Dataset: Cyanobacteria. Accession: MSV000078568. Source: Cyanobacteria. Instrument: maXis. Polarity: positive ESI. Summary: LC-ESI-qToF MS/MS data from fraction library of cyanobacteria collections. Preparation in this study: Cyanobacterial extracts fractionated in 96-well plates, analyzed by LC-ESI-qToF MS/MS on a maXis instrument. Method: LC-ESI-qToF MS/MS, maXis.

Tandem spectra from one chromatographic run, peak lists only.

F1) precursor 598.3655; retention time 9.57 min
595.383 | 100;
595.932 | 55;
226.951 | 53;
596.384 | 52;
587.411 | 39;
563.343 | 27;
393.942 | 26;
386.170 | 23;
430.897 | 23;
537.353 | 22;
392.940 | 21;
466.905 | 20;
587.895 | 20;
122.107 | 20;
463.879 | 19;
553.873 | 19;
570.862 | 19;
501.297 | 19;
158.969 | 18;
588.441 | 18;
261.134 | 17;
165.082 | 17

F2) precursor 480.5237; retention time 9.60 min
270.305 | 100;
345.152 | 98;
311.163 | 90;
297.929 | 87;
426.337 | 81;
229.271 | 79;
155.149 | 77;
159.112 | 75;
461.290 | 75;
441.295 | 73;
478.070 | 73

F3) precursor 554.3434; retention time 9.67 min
551.351 | 100;
485.354 | 86;
342.695 | 74;
465.251 | 73;
282.894 | 72;
226.958 | 68;
403.300 | 67;
551.887 | 67;
263.144 | 65;
484.920 | 65;
551.301 | 65;
177.113 | 62;
207.109 | 60;
232.127 | 60;
254.141 | 60;
276.149 | 60;
461.269 | 60;
337.105 | 56;
551.629 | 56;
257.102 | 55;
551.834 | 55;
509.387 | 54

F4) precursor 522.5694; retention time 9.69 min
270.312 | 100;
269.306 | 89;
519.559 | 79;
360.224 | 53;
191.146 | 51;
517.368 | 47;
520.639 | 47;
520.298 | 46;
135.004 | 44;
498.913 | 43;
369.374 | 42;
477.732 | 42;
157.076 | 41;
216.932 | 41;
456.862 | 41;
519.206 | 41;
518.358 | 40;
519.819 | 40;
520.181 | 40;
256.118 | 39;
229.148 | 38;
378.240 | 38

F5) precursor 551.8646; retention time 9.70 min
305.150 | 100;
210.118 | 95;
281.067 | 94;
226.959 | 84;
542.889 | 84;
481.257 | 82;
128.147 | 81;
517.317 | 77;
518.334 | 77;
463.289 | 76;
222.135 | 74;
380.286 | 74;
532.885 | 71;
548.703 | 71;
264.133 | 69;
519.342 | 69;
83.049 | 68;
430.919 | 68;
231.201 | 66;
543.878 | 64;
265.956 | 63;
219.053 | 61

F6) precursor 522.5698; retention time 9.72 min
270.316 | 100;
520.576 | 64;
519.833 | 49;
519.556 | 43;
478.519 | 40;
485.789 | 35;
252.878 | 34;
457.270 | 34;
270.980 | 33;
271.320 | 32;
491.290 | 31;
294.738 | 29;
269.136 | 28;
445.171 | 28;
505.386 | 28;
520.320 | 28;
188.112 | 28;
298.177 | 28;
385.920 | 28;
456.847 | 28;
175.092 | 26;
485.293 | 26

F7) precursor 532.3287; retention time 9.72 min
226.952 | 100;
529.309 | 99;
254.141 | 97;
530.393 | 97;
298.229 | 84;
449.193 | 83;
529.403 | 81;
529.877 | 81;
423.324 | 72;
530.293 | 67;
177.112 | 64;
529.822 | 63;
117.090 | 61;
497.789 | 61;
466.265 | 60;
395.725 | 56;
421.247 | 56;
521.360 | 53;
232.127 | 52;
530.536 | 52;
261.183 | 47;
296.232 | 47

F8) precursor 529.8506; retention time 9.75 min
527.390 | 100;
521.365 | 71;
386.220 | 64;
358.769 | 61;
158.969 | 57;
226.957 | 48;
141.161 | 47;
177.113 | 47;
324.886 | 45;
390.915 | 44;
463.260 | 43;
459.821 | 42;
202.114 | 41;
256.965 | 40;
236.124 | 39;
254.144 | 39;
447.911 | 39;
525.278 | 39;
135.008 | 38;
423.082 | 38;
526.295 | 38;
526.391 | 38

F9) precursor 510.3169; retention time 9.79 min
508.582 | 100;
507.799 | 9;
471.104 | 8;
508.359 | 7;
210.113 | 5;
499.863 | 5;
298.183 | 4;
500.346 | 4;
499.353 | 4;
473.106 | 4;
507.327 | 4;
239.173 | 4;
238.908 | 3;
508.344 | 3;
211.125 | 3;
257.195 | 3;
351.199 | 3;
373.726 | 3;
225.118 | 3;
172.110 | 3;
422.878 | 3;
380.274 | 3

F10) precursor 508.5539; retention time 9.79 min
371.154 | 100;
506.323 | 56;
177.112 | 53;
373.730 | 50;
460.223 | 47;
232.980 | 45;
337.138 | 45;
380.274 | 44;
217.075 | 43;
373.215 | 43;
218.061 | 41;
210.106 | 39;
243.133 | 39;
505.340 | 39;
210.126 | 38;
441.321 | 38;
358.263 | 37;
475.807 | 34;
437.243 | 34;
486.139 | 34;
505.220 | 34;
256.299 | 33

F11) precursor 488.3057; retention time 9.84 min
351.206 | 100;
485.387 | 71;
477.843 | 63;
128.961 | 49;
481.278 | 49;
307.166 | 46;
359.262 | 45;
478.332 | 44;
364.306 | 44;
265.175 | 42;
477.341 | 42;
232.127 | 40;
218.917 | 38;
351.704 | 38;
358.263 | 38;
473.354 | 38;
353.022 | 37;
188.102 | 36;
280.124 | 36;
284.939 | 36;
485.284 | 36;
200.957 | 35

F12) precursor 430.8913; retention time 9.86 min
226.952 | 100;
429.312 | 13;
158.966 | 12;
311.295 | 10;
227.949 | 9;
362.926 | 9;
312.295 | 9;
300.935 | 8;
293.179 | 8;
415.251 | 7;
294.940 | 7;
109.096 | 7;
312.326 | 7;
384.011 | 7;
389.230 | 6;
226.760 | 6;
429.211 | 6;
158.015 | 6;
374.273 | 6;
428.448 | 6;
347.897 | 6;
375.301 | 6

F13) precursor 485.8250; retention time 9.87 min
226.945 | 100;
477.338 | 86;
411.319 | 72;
483.351 | 68;
283.990 | 67;
223.102 | 65;
352.898 | 65;
351.200 | 62;
360.141 | 62;
135.006 | 61;
418.976 | 61;
181.059 | 58;
362.731 | 56;
483.308 | 56;
270.983 | 54;
299.907 | 54;
442.292 | 53;
292.916 | 51;
483.268 | 51;
291.179 | 49;
217.102 | 48;
443.263 | 47

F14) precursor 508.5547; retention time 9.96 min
439.151 | 100;
474.307 | 84;
336.251 | 80;
135.013 | 69;
258.892 | 67;
469.303 | 64;
500.384 | 64;
426.967 | 63;
460.214 | 63;
504.809 | 61;
353.044 | 60;
471.097 | 60;
492.562 | 60;
499.352 | 60;
226.947 | 59;
286.321 | 59;
195.011 | 57;
288.169 | 57;
304.973 | 57;
441.295 | 57;
505.336 | 57;
221.115 | 55

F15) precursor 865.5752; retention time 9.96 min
226.952 | 100;
158.966 | 80;
294.939 | 75;
320.861 | 66;
372.938 | 62;
312.207 | 61;
470.333 | 61;
519.228 | 61;
711.887 | 58;
390.864 | 56;
517.257 | 56;
173.117 | 54;
245.179 | 54;
262.863 | 54;
399.188 | 54;
474.095 | 54;
288.923 | 53;
459.225 | 53;
498.903 | 53;
593.285 | 53;
473.094 | 52;
728.783 | 52

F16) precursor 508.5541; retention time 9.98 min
256.297 | 100;
471.104 | 79;
242.294 | 49;
370.101 | 46;
144.086 | 45;
254.243 | 44;
116.057 | 43;
477.732 | 40;
489.835 | 39;
232.895 | 38;
506.460 | 38;
135.001 | 37;
314.814 | 37;
371.163 | 37;
254.281 | 36;
198.982 | 34;
216.952 | 34;
270.309 | 33;
431.261 | 33;
257.297 | 32;
421.223 | 32;
469.393 | 32

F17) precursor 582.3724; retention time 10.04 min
202.114 | 100;
226.952 | 98;
243.118 | 97;
379.924 | 97;
186.135 | 89;
447.906 | 84;
579.357 | 81;
580.417 | 81;
254.141 | 80;
480.252 | 80;
579.390 | 80;
430.959 | 78;
284.271 | 77;
365.236 | 77;
579.632 | 75;
135.003 | 73;
226.877 | 73;
441.292 | 72;
579.225 | 72;
140.045 | 70;
158.963 | 70;
237.217 | 70

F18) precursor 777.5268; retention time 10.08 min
362.929 | 100;
226.950 | 81;
158.961 | 79;
489.901 | 66;
775.410 | 64;
173.158 | 61;
202.992 | 61;
265.952 | 57;
621.387 | 57;
775.476 | 57;
205.083 | 55;
314.848 | 54;
320.907 | 53;
424.896 | 53;
574.904 | 53;
711.424 | 53;
165.010 | 51;
233.122 | 51;
241.179 | 49;
372.884 | 49;
647.362 | 49;
710.527 | 48

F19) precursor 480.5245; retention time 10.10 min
413.262 | 100;
256.304 | 42;
365.818 | 41;
303.223 | 39;
325.069 | 29;
411.227 | 29;
343.122 | 28;
469.810 | 28;
301.138 | 27;
474.791 | 27;
477.353 | 27;
167.141 | 27;
414.270 | 27;
423.311 | 27;
449.260 | 27;
439.025 | 26;
277.883 | 25;
455.348 | 25;
478.871 | 25;
254.293 | 24;
320.084 | 24;
414.969 | 24

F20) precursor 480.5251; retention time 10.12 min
173.135 | 100;
226.943 | 96;
259.907 | 93;
442.301 | 91;
241.158 | 89;
342.260 | 88;
478.196 | 88;
343.926 | 84;
413.263 | 82;
330.135 | 80;
325.198 | 79;
238.296 | 75;
242.919 | 75;
366.884 | 75;
412.008 | 73;
461.273 | 73;
228.273 | 71;
236.926 | 71;
447.272 | 71;
212.233 | 70;
445.977 | 70;
478.284 | 70

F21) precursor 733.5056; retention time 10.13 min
226.953 | 100;
362.924 | 64;
329.239 | 61;
158.962 | 58;
731.422 | 52;
731.474 | 48;
107.945 | 44;
331.177 | 43;
532.902 | 41;
430.924 | 39;
698.930 | 38;
627.473 | 37;
145.957 | 36;
515.896 | 36;
243.853 | 34;
531.824 | 34;
459.877 | 34;
255.971 | 33;
531.879 | 33;
216.920 | 32;
271.913 | 32;
651.840 | 32

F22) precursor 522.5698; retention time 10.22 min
270.313 | 100;
520.578 | 67;
216.935 | 36;
519.344 | 36;
177.052 | 35;
520.338 | 35;
158.971 | 34;
341.378 | 34;
284.295 | 33;
488.326 | 32;
184.886 | 31;
299.356 | 31;
488.832 | 31;
482.300 | 31;
195.069 | 30;
452.869 | 30;
520.041 | 30;
520.443 | 30;
127.146 | 29;
337.858 | 29;
282.327 | 28;
417.755 | 28

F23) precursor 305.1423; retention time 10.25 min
303.141 | 100;
303.103 | 89;
160.967 | 74;
206.972 | 68;
285.017 | 66

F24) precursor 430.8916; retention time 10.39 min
226.952 | 100;
158.964 | 23;
429.318 | 16;
428.286 | 12;
294.944 | 7;
388.862 | 5;
177.116 | 5;
311.295 | 5;
167.036 | 4;
415.259 | 4;
311.333 | 4;
415.376 | 4;
412.741 | 4;
429.251 | 4;
371.254 | 3;
428.368 | 3;
364.230 | 3;
367.220 | 3;
344.145 | 3;
169.957 | 3;
365.112 | 3;
109.100 | 3

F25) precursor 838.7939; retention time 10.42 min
226.953 | 100;
566.891 | 40;
702.858 | 23;
430.910 | 20;
771.492 | 19;
498.898 | 18;
362.929 | 17;
818.562 | 15;
158.963 | 15;
634.870 | 14;
265.966 | 11;
576.070 | 10;
688.837 | 10;
377.227 | 10;
294.937 | 9;
300.962 | 9;
787.717 | 9;
162.939 | 9;
318.208 | 9;
381.365 | 9;
430.947 | 9;
437.327 | 9

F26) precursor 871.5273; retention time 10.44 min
593.274 | 100;
533.251 | 42;
226.949 | 40;
594.282 | 38;
592.278 | 33;
736.833 | 20;
294.936 | 19;
566.879 | 18;
595.281 | 18;
455.301 | 17;
534.254 | 17;
634.871 | 15;
430.918 | 15;
456.296 | 14;
362.938 | 13;
519.239 | 12;
670.817 | 12;
867.617 | 12;
88.044 | 12;
284.338 | 12;
459.223 | 12;
471.927 | 12

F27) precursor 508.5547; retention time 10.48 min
441.296 | 100;
226.945 | 55;
371.155 | 52;
471.104 | 48;
442.313 | 43;
506.571 | 43;
439.158 | 42;
166.090 | 39;
270.311 | 38;
441.141 | 38;
470.353 | 38;
381.197 | 36;
463.218 | 35;
476.288 | 34;
506.290 | 34;
255.286 | 33;
501.576 | 32;
505.922 | 31;
286.307 | 31;
480.086 | 31;
434.235 | 30;
117.092 | 29

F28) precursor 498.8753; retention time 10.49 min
226.952 | 100;
158.965 | 19;
495.568 | 14;
313.194 | 13;
496.549 | 13;
497.248 | 13;
362.919 | 12;
294.938 | 11;
432.918 | 11;
147.086 | 11;
496.345 | 10;
496.833 | 10;
309.277 | 9;
320.856 | 9;
434.065 | 9;
455.127 | 9;
458.950 | 9;
227.953 | 8;
457.284 | 8;
414.876 | 8;
387.973 | 8;
428.146 | 7

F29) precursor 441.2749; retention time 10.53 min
438.234 | 100;
316.161 | 98;
439.251 | 86;
315.153 | 78;
371.156 | 75;
315.162 | 73;
306.898 | 70;
233.168 | 67;
226.945 | 65;
372.159 | 65;
421.345 | 61;
240.899 | 58;
199.128 | 57;
439.158 | 55;
439.355 | 55;
191.182 | 53;
332.247 | 53;
261.134 | 52;
274.116 | 51;
220.158 | 50;
260.900 | 50;
240.921 | 49

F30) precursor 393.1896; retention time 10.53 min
391.178 | 100;
151.092 | 70;
349.201 | 64;
179.142 | 63;
316.132 | 61;
377.335 | 59;
390.177 | 51;
153.886 | 50;
216.917 | 49;
172.116 | 48;
139.145 | 46;
245.859 | 46;
350.283 | 46;
390.121 | 45;
149.020 | 44

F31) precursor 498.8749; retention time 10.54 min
226.952 | 100;
496.316 | 19;
227.957 | 18;
90.977 | 17;
362.929 | 14;
496.586 | 13;
430.910 | 12;
270.148 | 11;
495.571 | 10;
265.960 | 10;
455.218 | 9;
453.504 | 9;
496.832 | 9;
457.070 | 9;
158.964 | 9;
282.276 | 9;
363.930 | 9;
456.832 | 9;
458.330 | 8;
463.267 | 8;
497.318 | 8;
295.979 | 8

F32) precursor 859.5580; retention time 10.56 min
441.297 | 100;
442.300 | 34;
226.949 | 9;
158.963 | 6;
315.152 | 4;
856.621 | 3;
155.075 | 3;
583.900 | 3;
443.306 | 3;
117.092 | 3;
439.343 | 3;
449.771 | 3;
582.343 | 3;
793.581 | 3;
203.137 | 3;
394.911 | 3;
838.832 | 3;
178.116 | 2;
411.230 | 2;
599.881 | 2;
150.133 | 2;
336.938 | 2

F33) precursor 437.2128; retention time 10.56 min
184.891 | 100;
435.227 | 55;
267.135 | 51;
320.868 | 50;
371.162 | 50;
315.107 | 41;
435.179 | 40;
434.212 | 39;
261.173 | 38;
315.155 | 38;
256.306 | 37;
434.287 | 37;
214.973 | 36;
399.208 | 35;
435.332 | 35;
226.949 | 34;
392.286 | 34;
300.964 | 33;
301.198 | 33;
404.376 | 33;
435.287 | 31

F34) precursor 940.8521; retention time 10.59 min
522.596 | 100;
523.605 | 41;
226.951 | 14;
158.965 | 10;
362.923 | 8;
441.298 | 7;
524.600 | 7;
216.923 | 6;
520.568 | 6;
937.057 | 5;
498.901 | 5;
523.425 | 5;
243.966 | 5;
362.955 | 5;
134.999 | 5;
264.939 | 5;
329.200 | 5;
663.428 | 5;
469.238 | 4;
667.865 | 4;
300.956 | 4;
525.383 | 4

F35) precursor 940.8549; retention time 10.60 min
522.598 | 100;
523.601 | 42;
226.953 | 11;
524.607 | 11;
634.882 | 4;
937.555 | 4;
265.969 | 4;
519.558 | 4;
135.014 | 3;
158.969 | 3;
240.279 | 3;
430.911 | 3;
470.937 | 3;
525.606 | 3;
492.922 | 3;
478.397 | 3;
523.379 | 3;
442.865 | 3;
804.890 | 3;
363.928 | 3;
446.439 | 3;
393.263 | 3

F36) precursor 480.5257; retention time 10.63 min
441.300 | 100;
442.302 | 43;
440.053 | 5;
226.954 | 5;
443.310 | 5;
441.400 | 4;
478.287 | 4;
343.160 | 3;
289.197 | 3;
263.225 | 3;
151.176 | 3;
434.885 | 3;
270.318 | 3;
477.276 | 3;
232.131 | 3;
315.196 | 3;
399.197 | 3;
465.540 | 2;
130.005 | 2;
440.738 | 2;
218.109 | 2;
413.278 | 2

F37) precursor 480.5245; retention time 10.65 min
441.299 | 100;
442.304 | 40;
443.302 | 6;
228.270 | 6;
226.961 | 5;
478.298 | 4;
217.105 | 4;
474.069 | 4;
175.974 | 4;
459.523 | 4;
149.028 | 4;
369.225 | 3;
267.181 | 3;
441.699 | 3;
187.056 | 3;
280.907 | 3;
243.937 | 3;
166.103 | 3;
177.121 | 3;
478.214 | 3;
415.185 | 3;
107.966 | 3

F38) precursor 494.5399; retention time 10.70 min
226.950 | 100;
362.934 | 82;
172.113 | 64;
493.011 | 42;
427.313 | 39;
144.076 | 38;
362.285 | 38;
492.587 | 38;
177.108 | 37;
491.253 | 37;
185.092 | 36;
135.008 | 33;
294.937 | 33;
415.267 | 33;
315.167 | 32;
491.294 | 32;
58.965 | 32;
413.262 | 32;
492.534 | 31;
342.780 | 29;
258.927 | 28;
313.168 | 28

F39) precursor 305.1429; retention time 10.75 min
303.138 | 100;
91.054 | 47;
303.105 | 46;
217.195 | 38;
201.075 | 35;
238.903 | 33;
303.182 | 33;
212.239 | 28

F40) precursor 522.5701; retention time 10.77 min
520.571 | 100;
270.317 | 60;
520.308 | 48;
519.336 | 31;
320.862 | 29;
519.566 | 28;
339.868 | 26;
129.053 | 25;
268.302 | 25;
108.082 | 25;
397.483 | 25;
477.113 | 25;
207.143 | 24;
333.124 | 24;
478.318 | 24;
520.350 | 24;
232.984 | 24;
497.282 | 24;
265.965 | 23;
358.790 | 23;
385.176 | 23;
298.351 | 23

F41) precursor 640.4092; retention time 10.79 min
226.953 | 100;
283.266 | 52;
569.312 | 44;
446.886 | 37;
311.297 | 34;
637.524 | 33;
272.212 | 29;
638.459 | 29;
447.361 | 26;
363.936 | 26;
214.148 | 23;
583.870 | 22;
145.960 | 22;
389.179 | 22;
135.004 | 21;
330.736 | 21;
336.923 | 21;
637.913 | 21;
255.230 | 20;
432.907 | 20;
441.299 | 20;
633.699 | 20

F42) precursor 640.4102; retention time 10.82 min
283.264 | 100;
226.954 | 72;
637.971 | 32;
507.145 | 30;
471.103 | 28;
362.930 | 23;
557.420 | 23;
572.762 | 22;
593.351 | 22;
441.302 | 22;
638.615 | 21;
313.203 | 20;
350.932 | 20;
551.975 | 20;
627.460 | 19;
214.154 | 19;
264.939 | 19;
420.885 | 19;
283.297 | 19;
637.422 | 19;
638.473 | 19;
272.187 | 18

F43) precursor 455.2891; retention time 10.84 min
414.272 | 100;
413.285 | 95;
453.301 | 92;
453.243 | 76;
331.094 | 72;
288.155 | 69;
189.015 | 67;
175.010 | 64;
190.088 | 64;
315.163 | 60;
320.867 | 60;
184.886 | 56;
317.959 | 56;
419.761 | 56;
305.163 | 55;
329.167 | 55;
157.143 | 54;
369.117 | 54;
436.502 | 54;
453.198 | 54;
315.113 | 52;
372.047 | 49

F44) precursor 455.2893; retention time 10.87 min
414.269 | 100;
413.267 | 83;
240.275 | 80;
371.171 | 77;
453.267 | 68;
411.268 | 64;
130.165 | 60;
286.024 | 60;
369.239 | 59;
311.915 | 57;
415.188 | 57;
444.247 | 57;
450.403 | 57;
329.207 | 56;
323.174 | 55;
389.182 | 55;
254.289 | 52;
353.114 | 52;
452.807 | 51;
317.912 | 49;
452.522 | 49;
270.877 | 48

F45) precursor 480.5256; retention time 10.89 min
441.299 | 100;
442.302 | 33;
243.953 | 10;
441.366 | 7;
478.267 | 7;
478.320 | 6;
478.375 | 6;
277.075 | 6;
226.948 | 6;
445.255 | 5;
167.041 | 5;
227.954 | 5;
149.023 | 5;
313.002 | 5;
345.936 | 5;
477.321 | 5;
176.103 | 5;
199.175 | 5;
265.959 | 5;
443.315 | 5;
315.149 | 5;
410.149 | 5

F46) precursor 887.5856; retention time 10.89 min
455.315 | 100;
456.315 | 36;
226.955 | 35;
362.927 | 23;
441.292 | 20;
243.944 | 18;
227.969 | 13;
469.329 | 13;
469.301 | 12;
522.604 | 11;
455.430 | 11;
466.534 | 11;
475.098 | 11;
236.130 | 10;
815.556 | 10;
607.287 | 10;
883.583 | 10;
145.069 | 10;
392.266 | 10;
687.355 | 10;
344.222 | 10;
329.180 | 9

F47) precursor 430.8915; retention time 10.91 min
226.952 | 100;
429.319 | 22;
158.964 | 20;
149.024 | 14;
156.991 | 7;
311.293 | 7;
362.930 | 7;
312.295 | 7;
90.981 | 6;
227.964 | 5;
150.023 | 5;
157.126 | 5;
429.181 | 5;
226.907 | 5;
227.078 | 5;
428.368 | 5;
159.967 | 4;
399.713 | 4;
428.337 | 4;
127.148 | 4;
133.092 | 4;
191.088 | 4

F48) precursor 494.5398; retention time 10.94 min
455.314 | 100;
456.316 | 38;
226.953 | 18;
457.316 | 9;
455.135 | 7;
242.287 | 5;
492.379 | 5;
231.101 | 5;
232.986 | 5;
282.968 | 5;
362.925 | 5;
228.961 | 4;
270.324 | 4;
183.174 | 4;
209.037 | 4;
241.189 | 4;
341.352 | 4;
491.490 | 4;
492.537 | 4;
411.177 | 4;
491.977 | 4;
204.907 | 4

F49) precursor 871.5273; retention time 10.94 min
593.274 | 100;
455.312 | 80;
441.299 | 71;
594.280 | 42;
456.315 | 32;
592.267 | 30;
533.253 | 26;
442.298 | 22;
226.947 | 11;
595.274 | 11;
534.255 | 7;
457.326 | 6;
315.156 | 5;
431.914 | 5;
521.237 | 5;
592.366 | 4;
575.256 | 4;
362.923 | 4;
457.268 | 4;
535.252 | 4;
536.267 | 4;
869.558 | 4

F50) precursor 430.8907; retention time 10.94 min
226.953 | 100;
158.965 | 37;
429.315 | 26;
312.296 | 14;
429.251 | 13;
311.291 | 13;
150.127 | 12;
227.957 | 11;
149.022 | 11;
367.273 | 10;
117.098 | 9;
94.073 | 8;
133.085 | 8;
141.162 | 8;
429.170 | 8;
339.344 | 7;
346.114 | 7;
362.941 | 7;
127.149 | 7;
144.074 | 7;
242.188 | 7;
151.131 | 7

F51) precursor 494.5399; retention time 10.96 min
455.315 | 100;
456.315 | 44;
226.952 | 25;
270.315 | 13;
294.939 | 12;
492.515 | 12;
158.959 | 10;
456.143 | 10;
457.313 | 9;
242.285 | 8;
409.142 | 8;
425.287 | 8;
284.308 | 8;
453.889 | 8;
122.100 | 7;
155.107 | 7;
395.151 | 7;
430.171 | 7;
335.197 | 7;
457.742 | 7;
134.999 | 6;
243.282 | 6

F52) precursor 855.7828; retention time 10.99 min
441.295 | 100;
226.953 | 34;
243.944 | 24;
442.302 | 21;
522.589 | 14;
287.160 | 12;
583.356 | 12;
443.272 | 11;
581.315 | 11;
641.923 | 11;
434.908 | 10;
515.399 | 10;
337.891 | 10;
247.203 | 9;
634.858 | 9;
851.775 | 9;
242.918 | 9;
294.935 | 9;
421.463 | 9;
718.921 | 9;
852.582 | 9;
723.099 | 9

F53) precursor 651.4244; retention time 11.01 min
419.311 | 100;
226.952 | 97;
459.343 | 72;
460.347 | 53;
153.126 | 47;
158.960 | 47;
165.165 | 44;
430.911 | 41;
362.926 | 40;
193.158 | 34;
194.165 | 34;
649.448 | 33;
227.165 | 32;
447.901 | 30;
379.914 | 27;
235.128 | 24;
267.195 | 24;
325.065 | 22;
510.271 | 21;
583.881 | 21;
120.095 | 21;
149.099 | 21

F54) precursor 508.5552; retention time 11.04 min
441.290 | 100;
371.159 | 78;
256.305 | 44;
142.064 | 37;
471.105 | 35;
506.781 | 31;
437.236 | 31;
295.318 | 30;
303.948 | 30;
365.183 | 30;
305.101 | 29;
433.726 | 29;
284.333 | 29;
306.928 | 29;
420.251 | 29;
474.315 | 29;
368.246 | 28;
197.223 | 27;
373.160 | 27;
281.293 | 27;
383.827 | 27;
506.431 | 27

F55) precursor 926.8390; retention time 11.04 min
494.564 | 100;
495.570 | 46;
226.955 | 27;
923.557 | 18;
537.222 | 16;
538.233 | 16;
167.030 | 14;
158.965 | 14;
646.266 | 12;
293.945 | 12;
657.554 | 12;
404.914 | 12;
430.921 | 12;
404.287 | 11;
539.221 | 11;
508.583 | 10;
227.003 | 9;
613.236 | 9;
645.262 | 9;
566.890 | 9;
253.868 | 9;
141.059 | 8

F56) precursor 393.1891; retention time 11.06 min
391.192 | 100;
113.095 | 48;
273.132 | 48;
391.311 | 46;
390.369 | 42;
390.232 | 41;
325.159 | 39;
120.988 | 37;
325.016 | 34;
158.965 | 31;
226.949 | 31;
149.021 | 28

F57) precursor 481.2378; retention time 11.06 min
441.297 | 100;
442.302 | 39;
478.330 | 20;
365.975 | 15;
283.172 | 13;
385.901 | 12;
379.917 | 12;
233.086 | 11;
463.246 | 11;
439.135 | 11;
146.097 | 10;
149.021 | 10;
373.154 | 10;
127.146 | 10;
379.185 | 10;
314.976 | 10;
479.155 | 10;
227.210 | 9;
278.098 | 9;
479.238 | 9;
254.281 | 8;
314.076 | 8

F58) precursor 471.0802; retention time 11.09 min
469.334 | 100;
172.118 | 86;
270.979 | 59;
265.963 | 54;
469.273 | 54;
469.384 | 54;
427.291 | 53;
226.951 | 52;
116.057 | 43;
213.157 | 42;
215.084 | 39;
129.994 | 35;
404.941 | 35;
468.305 | 34;
132.989 | 33;
347.097 | 32;
155.088 | 30;
468.375 | 30;
468.468 | 30;
236.740 | 29;
317.131 | 29;
174.111 | 29

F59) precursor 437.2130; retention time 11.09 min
371.159 | 100;
320.872 | 88;
388.858 | 63;
232.977 | 63;
245.772 | 50;
189.002 | 49;
173.110 | 47;
184.892 | 47;
300.966 | 45;
141.164 | 44;
150.023 | 44;
185.073 | 43;
405.174 | 43;
374.147 | 42;
168.014 | 41;
374.266 | 39;
435.313 | 38;
435.213 | 38;
111.117 | 37;
435.487 | 37;
375.167 | 36;
248.067 | 34

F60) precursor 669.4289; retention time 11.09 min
226.949 | 100;
667.408 | 65;
311.294 | 58;
283.266 | 42;
158.963 | 37;
407.321 | 35;
284.269 | 34;
330.249 | 31;
666.985 | 27;
430.908 | 26;
297.208 | 22;
312.289 | 21;
596.394 | 21;
409.336 | 21;
410.340 | 21;
475.340 | 19;
431.320 | 19;
633.575 | 19;
666.437 | 19;
533.879 | 18;
456.323 | 18;
109.104 | 18
